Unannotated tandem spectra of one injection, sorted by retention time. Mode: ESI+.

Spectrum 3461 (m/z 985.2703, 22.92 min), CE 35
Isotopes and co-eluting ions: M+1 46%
533.5153(219)
597.9769(472)
657.3141(295)
675.2178(999)
887.0480(429)
931.5417(784)

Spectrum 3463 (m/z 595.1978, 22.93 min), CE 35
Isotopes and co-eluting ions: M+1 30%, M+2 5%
182.9593(62)
311.1617(428)
312.1848(999)
404.0510(117)
540.7612(358)
551.5007(151)
577.8118(112)
588.7262(159)
589.5991(58)

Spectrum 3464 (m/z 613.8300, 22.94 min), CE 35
198.9703(80)
365.3790(268)
416.1317(119)
462.3589(348)
470.2414(559)
478.3705(157)
481.1085(654)
484.4256(345)
524.3271(215)
565.0567(124)
567.3567(157)
594.8954(353)
596.2211(484)
604.7075(999)

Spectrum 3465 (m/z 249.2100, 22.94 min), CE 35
172.9556(999)
174.8506(111)
203.1000(183)
230.9705(240)

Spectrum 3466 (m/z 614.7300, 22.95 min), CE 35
223.0942(188)
279.0731(49)
311.2640(692)
312.1038(383)
314.2408(70)
406.9616(415)
462.0853(83)
483.5726(633)
485.3878(999)
502.9146(291)
516.1034(172)
517.4099(182)
523.8942(106)
561.8997(239)
563.8983(670)
570.8210(322)
585.8154(258)
586.6661(717)
591.2953(225)
596.2000(125)

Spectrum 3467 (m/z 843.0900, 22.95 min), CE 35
594.0707(382)
810.7266(999)

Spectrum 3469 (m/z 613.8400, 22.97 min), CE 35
312.0515(690)
415.2155(630)
604.8760(999)

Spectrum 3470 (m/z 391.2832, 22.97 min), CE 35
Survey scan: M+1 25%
120.8824(87)
149.1258(999)
149.9692(862)
166.9346(314)
168.0342(341)
190.1100(183)
229.8828(85)
261.1566(126)
279.1536(766)
280.0091(751)
280.8034(154)
289.0477(548)
333.1639(118)
340.4067(320)
347.2152(148)
361.1470(203)
367.9268(559)
383.0386(353)

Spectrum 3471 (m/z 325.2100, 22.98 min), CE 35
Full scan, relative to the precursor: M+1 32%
195.9206(78)
268.2179(241)
269.2474(999)
281.2956(74)

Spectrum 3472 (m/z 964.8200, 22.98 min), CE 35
713.0466(326)
766.4023(764)
836.3857(73)
877.9617(999)
878.6060(821)
933.0404(878)

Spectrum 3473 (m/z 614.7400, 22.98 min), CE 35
159.9283(73)
311.2751(707)
378.2061(555)
455.7848(484)
463.0233(234)
500.3378(460)
533.0746(213)
583.6639(999)
592.3912(798)
596.9627(371)

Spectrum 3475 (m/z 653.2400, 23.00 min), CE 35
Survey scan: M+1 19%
411.0847(511)
421.2975(85)
437.1562(382)
453.1905(101)
455.1010(51)
473.1902(305)
483.2639(80)
489.2025(247)
491.1021(999)
573.2086(544)
635.2137(218)
640.6414(948)

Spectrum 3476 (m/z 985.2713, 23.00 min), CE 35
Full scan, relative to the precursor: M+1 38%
631.2773(343)
674.2383(999)
675.1791(806)
949.2646(430)
967.1498(963)
967.8005(396)

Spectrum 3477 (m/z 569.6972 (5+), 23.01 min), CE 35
533.0131(185)
611.3570(123)
639.6404(64)
643.4421(497)
644.2739(54)
675.5412(166)
763.2540(89)
857.5312(82)
1901.6975(71)
1914.6385(64)
1921.0656(52)
1958.2781(65)
1960.3781(215)
1962.9142(168)
1964.4045(72)
1965.8153(103)
1968.9758(53)
1981.9055(428)
1994.4984(42)
1996.8700(999)

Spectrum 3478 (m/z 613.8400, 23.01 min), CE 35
485.0234(553)
499.3315(266)
570.3717(630)
586.4753(653)
588.0209(999)

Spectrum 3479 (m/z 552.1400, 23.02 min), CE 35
360.1553(65)
423.2084(999)
440.8632(61)
463.1667(113)
465.6971(904)
494.5203(174)
502.1400(134)
515.5018(55)
534.1490(107)
536.7040(460)

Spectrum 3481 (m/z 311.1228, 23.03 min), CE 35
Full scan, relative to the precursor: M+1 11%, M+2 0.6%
164.9495(170)
166.0243(158)
182.0082(762)
183.0839(999)
294.0921(47)
295.1611(114)

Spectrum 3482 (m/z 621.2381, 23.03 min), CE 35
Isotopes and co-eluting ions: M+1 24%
294.6854(69)
365.3856(331)
398.1156(74)
437.7986(133)
453.8083(145)
518.4022(42)
584.0967(999)
586.5425(125)
592.7292(636)

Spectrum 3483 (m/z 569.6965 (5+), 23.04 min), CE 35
532.9382(448)
544.2263(183)
582.5888(99)
597.0370(77)
636.3229(78)
637.3867(84)
643.6130(999)
675.4373(205)
763.2862(179)
858.0056(194)
1823.0305(137)
1879.2424(95)
1910.0598(467)
1914.9860(93)
1930.2838(182)
1934.2152(94)
1951.9117(320)
1954.8912(102)
1968.4890(92)
1972.0159(135)
1989.6305(170)
1992.3612(145)

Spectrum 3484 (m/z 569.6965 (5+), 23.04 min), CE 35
532.8284(127)
611.1097(85)
636.9196(123)
643.3391(397)
644.0427(264)
675.6129(222)
763.1309(83)
1914.8083(114)
1940.7112(93)
1950.0121(83)
1952.9821(94)
1959.5857(145)
1961.8021(248)
1967.5839(104)
1973.6652(353)
1978.6183(199)
1981.3044(335)
1982.0604(236)
1987.8436(913)
1995.3142(255)
1997.7449(999)
1998.8888(84)

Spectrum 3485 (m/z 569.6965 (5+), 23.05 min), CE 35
529.3635(138)
532.8670(474)
544.2682(116)
611.1702(177)
643.4797(999)
675.5460(390)
857.4141(196)
1868.0305(329)
1874.7008(297)
1895.8469(464)
1911.8435(150)
1917.9071(159)
1940.3722(191)
1942.5129(234)
1946.8289(295)
1953.7267(193)
1954.7628(345)
1966.1550(172)
1980.4750(691)
1981.6536(182)
1992.4479(335)
1997.8025(119)

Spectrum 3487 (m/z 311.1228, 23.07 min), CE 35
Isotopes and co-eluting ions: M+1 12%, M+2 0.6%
135.9671(43)
164.9859(182)
166.0404(78)
182.0034(999)
182.9902(579)
294.1463(87)
295.1918(67)

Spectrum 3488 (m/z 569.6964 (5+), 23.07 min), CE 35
529.1803(82)
533.1081(372)
544.2048(146)
596.9468(97)
611.1339(187)
636.4839(110)
639.7034(80)
643.5143(999)
675.6567(369)
680.0036(77)
763.1320(96)
857.5203(147)
1902.2823(342)
1923.7899(372)
1962.4333(81)
1964.7200(84)
1970.9769(76)
1979.3113(170)
1982.4618(87)
1985.8464(374)
1992.5134(76)
1999.0411(235)

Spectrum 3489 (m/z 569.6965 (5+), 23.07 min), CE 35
532.8040(380)
540.9245(69)
544.3423(118)
597.1032(67)
611.1912(98)
636.3183(126)
643.4512(999)
671.0051(106)
675.4611(330)
676.3890(130)
814.7380(89)
857.4502(177)
858.0889(107)
1811.4620(76)
1873.9569(117)
1930.2572(103)
1933.8004(93)
1944.5818(140)
1959.7775(390)
1963.0530(69)
1982.6656(98)
1994.2198(174)

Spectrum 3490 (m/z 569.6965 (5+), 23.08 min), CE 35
525.7049(116)
532.9141(302)
533.6749(132)
536.7211(78)
540.5020(85)
544.3040(202)
562.9677(82)
611.1933(212)
636.4963(120)
639.2732(156)
643.4917(999)
671.1654(75)
675.6484(286)
763.1379(154)
857.7202(223)
1929.9435(160)
1940.9362(214)
1942.3812(178)
1951.4528(202)
1969.0056(131)
1977.4080(181)
1980.5530(77)

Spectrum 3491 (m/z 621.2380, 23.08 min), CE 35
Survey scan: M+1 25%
311.2800(303)
398.4380(207)
426.0681(69)
437.7333(479)
467.3253(143)
479.5441(84)
553.5377(54)
571.9719(393)
573.3303(999)
591.0531(122)
602.7927(489)
604.3160(85)
613.2023(88)

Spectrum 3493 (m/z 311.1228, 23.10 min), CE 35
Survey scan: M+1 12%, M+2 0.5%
136.0547(43)
164.9710(175)
165.9908(161)
181.9889(933)
183.0948(999)
294.1519(59)
295.1513(143)

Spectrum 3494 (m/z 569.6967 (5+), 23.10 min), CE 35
529.3590(74)
532.8690(486)
540.6921(67)
544.0813(114)
544.7716(67)
562.8878(89)
596.8200(96)
611.0501(93)
636.3053(70)
636.9211(67)
643.5855(999)
647.9239(69)
675.5765(322)
676.5239(73)
763.1287(168)
814.6631(113)
857.3065(159)
1767.5188(62)
1953.7244(923)
1973.9401(98)
1982.9496(150)
1990.0319(86)

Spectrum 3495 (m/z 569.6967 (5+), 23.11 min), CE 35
529.5228(91)
532.8664(403)
544.2392(91)
560.5365(75)
597.0399(179)
611.1234(150)
633.4467(86)
636.4769(66)
643.4730(999)
647.8694(84)
675.6005(283)
763.1127(100)
857.4395(106)
1889.7635(142)
1909.0934(283)
1956.0841(881)
1960.3855(105)
1975.7953(71)
1980.5598(107)
1982.9149(526)
1987.2755(76)
1988.9935(259)

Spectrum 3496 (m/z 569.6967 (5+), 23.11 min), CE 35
529.3438(96)
532.8213(320)
544.2399(155)
563.2703(88)
597.0347(156)
633.1330(85)
636.7646(77)
643.6285(999)
675.3237(297)
676.0729(216)
763.0252(89)
857.4587(168)
1914.4847(142)
1919.8131(197)
1937.1500(382)
1947.6588(119)
1958.5330(208)
1983.0653(129)
1984.8453(105)
1989.1868(95)
1989.9957(175)
1990.9296(649)

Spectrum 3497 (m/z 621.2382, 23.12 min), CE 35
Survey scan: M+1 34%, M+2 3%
311.1996(417)
312.2610(196)
387.7918(341)
406.8237(300)
428.8149(136)
429.8823(114)
437.9334(999)
438.7073(179)
510.0764(330)
521.2321(119)
530.3219(166)
562.9598(104)
565.3675(210)
571.5170(230)
584.5462(249)
590.9625(412)
591.6049(223)
598.8610(131)
599.7477(307)
603.4032(111)
605.5067(149)
613.5595(119)

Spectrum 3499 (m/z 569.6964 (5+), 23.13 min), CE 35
529.2802(83)
532.9654(453)
544.3022(168)
611.2463(187)
643.5475(999)
675.4249(170)
676.0565(83)
763.1690(83)
857.6428(184)
1920.5223(185)
1943.7361(160)
1947.9347(70)
1964.0900(261)
1968.0050(131)
1970.2238(816)
1981.2806(88)
1984.0731(141)
1988.9001(80)
1991.6887(128)
1992.9818(270)
1995.0399(80)
1999.4719(80)

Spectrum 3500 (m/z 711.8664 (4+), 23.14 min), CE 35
665.6080(659)
675.5683(808)
701.4847(206)
703.6594(193)
763.1623(534)
852.0674(241)
857.2761(557)
857.9406(447)
900.1240(387)
1857.3458(412)
1877.5188(350)
1880.0115(159)
1881.4817(249)
1891.0306(147)
1892.0768(206)
1933.4796(233)
1950.2511(185)
1972.6129(999)
1979.3307(258)
1983.7625(665)
1984.5750(517)
1992.6648(604)

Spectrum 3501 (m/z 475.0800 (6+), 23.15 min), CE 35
280.2473(107)
407.0656(80)
436.1445(103)
452.6750(233)
454.8563(125)
458.3106(529)
463.4436(104)
465.6189(469)
540.5867(647)
541.2108(89)
544.8808(508)
559.4598(221)
560.4284(91)
572.6552(999)
1829.9227(172)
1935.4276(166)
1956.5377(595)
1964.4542(87)
1978.1229(108)
1983.5197(316)
1990.0345(308)
1997.6844(575)

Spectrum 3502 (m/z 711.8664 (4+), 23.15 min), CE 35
675.7526(186)
763.2314(109)
857.7241(115)
900.0267(58)
1864.2550(235)
1885.6781(85)
1893.5665(54)
1899.7057(251)
1912.9421(496)
1920.7094(69)
1927.3889(63)
1930.0177(101)
1944.8595(999)
1946.6995(105)
1951.2834(472)
1960.6193(204)
1962.5546(226)
1969.5961(169)
1980.4684(84)
1981.8649(120)
1984.1576(73)
1992.8365(70)

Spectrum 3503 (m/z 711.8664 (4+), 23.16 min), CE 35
665.7841(121)
675.7171(95)
680.3711(50)
701.7820(69)
857.4179(71)
1911.6844(49)
1913.4384(267)
1936.4739(512)
1937.6913(454)
1946.0719(105)
1960.3221(42)
1961.5497(56)
1966.1887(41)
1975.5153(49)
1978.7917(66)
1979.8556(49)
1984.4119(999)
1986.6073(62)
1990.6991(198)
1991.3656(100)
1994.2794(151)

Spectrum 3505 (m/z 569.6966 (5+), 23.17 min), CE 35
529.5563(129)
533.0287(339)
544.6220(222)
611.2414(215)
633.2286(85)
636.6313(115)
643.4457(999)
644.2533(108)
675.7777(385)
857.6538(211)
1798.5461(86)
1930.2380(87)
1934.5526(329)
1956.5179(98)
1974.3121(186)
1975.1000(117)
1981.4260(121)
1983.7703(183)
1986.4274(126)
1987.1913(125)
1992.2618(121)
1994.7655(83)

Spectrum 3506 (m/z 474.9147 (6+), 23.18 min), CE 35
280.4077(159)
436.2573(161)
452.6928(325)
458.1268(289)
465.6524(220)
540.6190(428)
545.2333(304)
572.6909(729)
1827.0260(181)
1848.0575(185)
1863.8162(160)
1914.7170(165)
1916.2347(179)
1941.1926(370)
1949.4169(172)
1968.9952(159)
1978.2458(160)
1980.1464(181)
1983.8129(194)
1987.0817(387)
1993.2860(999)
1997.6244(183)

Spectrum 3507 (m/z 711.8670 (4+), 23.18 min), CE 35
599.5712(43)
675.3649(87)
701.8352(53)
703.4135(104)
857.7639(67)
900.2327(52)
1821.9602(73)
1857.2948(67)
1914.6466(304)
1943.9684(113)
1945.2404(172)
1951.6151(49)
1957.9896(75)
1977.2229(50)
1980.8263(43)
1987.7908(435)
1989.4324(219)
1993.0404(999)
1994.7145(847)
1996.3495(106)
1997.8380(183)
1999.8763(336)

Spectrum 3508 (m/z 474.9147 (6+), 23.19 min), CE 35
280.1760(83)
413.0099(122)
436.0988(79)
452.6356(277)
458.2927(336)
463.9573(85)
465.6836(331)
540.6491(623)
544.9388(343)
559.2946(196)
572.6608(999)
643.2928(79)
1860.2279(68)
1869.7628(73)
1911.7712(138)
1927.2854(60)
1959.7806(89)
1964.8204(76)
1974.8319(91)
1986.9569(151)
1995.6100(155)
1999.2858(105)

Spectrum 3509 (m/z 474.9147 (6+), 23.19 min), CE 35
432.8197(105)
452.7475(785)
458.4511(649)
463.6301(127)
465.4212(239)
540.6922(517)
544.9061(447)
559.4484(290)
572.8159(988)
1790.1985(185)
1799.8708(226)
1891.9774(106)
1912.3890(431)
1915.4215(147)
1945.7465(115)
1950.4202(186)
1968.3202(109)
1982.5077(999)
1983.9366(213)
1984.9407(542)
1995.7142(372)
1998.5577(270)

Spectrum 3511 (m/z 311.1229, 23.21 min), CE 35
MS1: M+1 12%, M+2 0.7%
135.9881(47)
164.9768(188)
182.0324(999)
294.1261(71)

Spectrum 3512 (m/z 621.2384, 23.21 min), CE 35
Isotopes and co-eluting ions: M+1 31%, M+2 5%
311.1880(999)
435.2110(44)
437.7111(301)
491.2381(71)
493.9084(52)
522.4179(81)
535.3078(81)
562.5813(121)
569.4719(58)
570.9873(111)
571.5934(117)
575.6234(120)
585.2563(63)
587.7150(114)
590.9496(153)
592.0814(41)
607.7686(167)
608.5995(216)
611.6738(115)
612.9861(556)

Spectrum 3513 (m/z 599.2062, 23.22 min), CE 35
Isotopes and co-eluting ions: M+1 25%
311.1577(840)
373.3107(177)
401.2091(517)
407.4244(179)
469.5711(212)
479.0576(156)
481.1733(161)
490.0488(278)
510.3240(227)
527.2899(402)
528.8118(139)
540.8431(328)
548.2190(519)
552.4028(142)
553.2042(235)
555.8735(518)
579.2846(410)
584.2538(306)
588.4565(839)
589.6461(999)

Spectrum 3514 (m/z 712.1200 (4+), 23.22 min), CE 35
675.5027(129)
763.3068(138)
1795.8285(160)
1860.0704(134)
1878.9562(147)
1942.3180(81)
1946.0731(120)
1952.0592(177)
1954.0233(113)
1956.6173(999)
1960.0743(108)
1965.7186(190)
1968.1451(111)
1972.6511(183)
1975.0353(212)
1975.8651(247)
1979.1876(277)
1981.8688(256)
1989.1384(223)
1992.4135(239)
1995.5516(493)
1996.4622(429)

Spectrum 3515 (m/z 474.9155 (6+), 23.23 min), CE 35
432.7946(230)
436.0009(104)
452.7472(440)
455.1175(120)
458.3441(449)
463.7924(162)
465.6208(850)
540.6159(533)
545.0162(640)
559.3854(271)
572.7488(999)
630.5784(102)
1910.8317(285)
1915.1750(92)
1941.9044(129)
1950.4402(106)
1959.2184(92)
1966.7546(219)
1971.3302(136)
1990.6022(140)
1996.1062(306)
1997.9596(172)

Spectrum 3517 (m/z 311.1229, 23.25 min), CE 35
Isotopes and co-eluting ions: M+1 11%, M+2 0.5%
135.9429(54)
164.9744(180)
181.9892(999)
294.1631(81)

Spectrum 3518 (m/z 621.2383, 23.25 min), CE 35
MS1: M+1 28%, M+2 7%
213.2464(56)
311.2070(999)
357.1850(43)
378.3337(147)
407.0964(211)
416.3339(49)
438.0598(327)
537.0342(52)
554.6502(211)
563.3972(141)
568.2155(46)
571.4639(72)
586.8149(199)
588.7372(110)
592.4920(105)
602.8901(100)
606.4374(127)
609.4374(48)

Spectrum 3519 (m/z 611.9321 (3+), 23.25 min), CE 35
486.2652(50)
518.4688(106)
520.5296(100)
526.4711(733)
594.4161(67)
597.1411(43)
600.2055(461)
602.7988(51)
649.7076(57)
650.4229(63)
676.3829(156)
677.0419(124)
714.0760(43)
736.4535(56)
780.3057(51)
789.1733(999)
792.0370(45)
856.0290(87)
856.6528(67)

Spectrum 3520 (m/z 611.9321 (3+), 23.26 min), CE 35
240.0698(48)
518.4606(72)
520.7377(93)
526.5776(999)
594.4629(76)
600.1346(308)
600.7590(75)
649.7319(85)
650.4805(60)
676.4009(130)
677.1585(44)
736.4981(60)
780.8746(87)
789.1614(761)
790.1378(79)
844.6329(47)
856.1932(126)

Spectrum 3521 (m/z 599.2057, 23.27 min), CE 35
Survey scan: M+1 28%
311.3820(111)
418.9442(764)
467.0048(82)
483.7019(850)
499.5241(289)
508.2347(106)
553.8107(667)
555.1191(999)
566.1466(304)
567.5337(111)
580.8981(155)

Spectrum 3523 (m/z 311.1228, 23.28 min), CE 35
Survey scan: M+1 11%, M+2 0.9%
164.9519(187)
181.9725(999)
294.1853(78)

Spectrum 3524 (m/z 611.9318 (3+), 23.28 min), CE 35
240.1145(49)
518.4224(91)
520.7064(74)
526.5720(999)
530.4587(46)
594.7333(106)
600.1407(508)
600.8486(99)
650.1019(226)
676.6172(207)
780.5831(103)
789.1465(923)
789.9223(240)
856.9133(60)
1822.8905(67)

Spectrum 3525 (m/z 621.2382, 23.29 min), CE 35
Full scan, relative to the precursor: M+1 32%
181.9510(72)
300.9855(66)
310.9762(433)
321.0110(435)
328.0249(437)
529.4228(183)
566.9348(939)
571.4539(499)
602.5551(999)
608.9244(727)

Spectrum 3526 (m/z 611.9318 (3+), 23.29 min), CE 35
239.9699(48)
258.0830(43)
520.6105(167)
526.5296(585)
545.7380(53)
557.1900(42)
571.2844(51)
594.5099(133)
596.8173(61)
600.1713(553)
649.9668(210)
676.3253(118)
722.8345(45)
736.4015(47)
780.1829(55)
789.1543(999)
844.5926(46)
855.9816(173)
856.6013(54)
1798.4148(47)
1802.3605(44)
1814.2006(59)

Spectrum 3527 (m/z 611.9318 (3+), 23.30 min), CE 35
240.0818(81)
518.4675(89)
520.9877(102)
526.5489(945)
527.5650(53)
594.8326(67)
600.0642(298)
600.7025(220)
636.1426(67)
649.9787(202)
676.6807(155)
780.7974(90)
789.1921(999)
789.9702(283)
790.6047(54)
856.3279(158)

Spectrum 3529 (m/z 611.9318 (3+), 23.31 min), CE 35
518.4562(62)
520.7197(61)
526.4506(664)
600.1949(420)
650.0063(147)
676.6292(125)
736.2412(48)
780.5788(55)
789.1655(999)
844.7112(55)
856.1297(88)

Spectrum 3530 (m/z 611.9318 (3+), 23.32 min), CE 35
518.3685(42)
520.9308(68)
526.5748(667)
594.1623(69)
600.3115(517)
649.9139(114)
676.6240(105)
736.7469(54)
789.1865(999)
790.0826(156)
844.3865(40)
855.8652(100)
856.6557(41)

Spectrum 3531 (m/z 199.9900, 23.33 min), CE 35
158.9443(999)

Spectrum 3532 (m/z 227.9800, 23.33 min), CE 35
186.8317(999)
209.9746(77)

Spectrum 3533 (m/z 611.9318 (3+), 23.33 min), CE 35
240.0401(42)
518.3514(115)
520.7724(95)
526.3580(643)
526.9987(507)
530.2997(45)
594.7141(50)
600.1763(500)
601.0962(144)
650.0593(174)
676.4892(177)
677.5234(49)
736.9869(41)
780.6027(55)
789.0895(999)
790.1133(457)
792.2411(51)
844.9084(43)
856.2254(195)

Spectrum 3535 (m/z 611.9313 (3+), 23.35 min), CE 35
240.1127(40)
518.3896(105)
520.7202(76)
526.5891(999)
600.3516(583)
649.7905(86)
650.5361(56)
676.6237(114)
677.5015(66)
736.5080(42)
780.2254(40)
781.1440(46)
789.2105(922)
790.1744(189)
792.1601(44)
844.6452(42)
856.1101(90)
857.3313(50)
1738.0516(44)

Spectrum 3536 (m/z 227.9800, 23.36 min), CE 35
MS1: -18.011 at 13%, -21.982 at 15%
186.9247(999)
210.1100(90)

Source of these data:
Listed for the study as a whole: food metagenome, blank sample
Mass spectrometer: LTQ-FT (Thermo Fisher Scientific)
This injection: organism: food metagenome; food: Tofu
Project: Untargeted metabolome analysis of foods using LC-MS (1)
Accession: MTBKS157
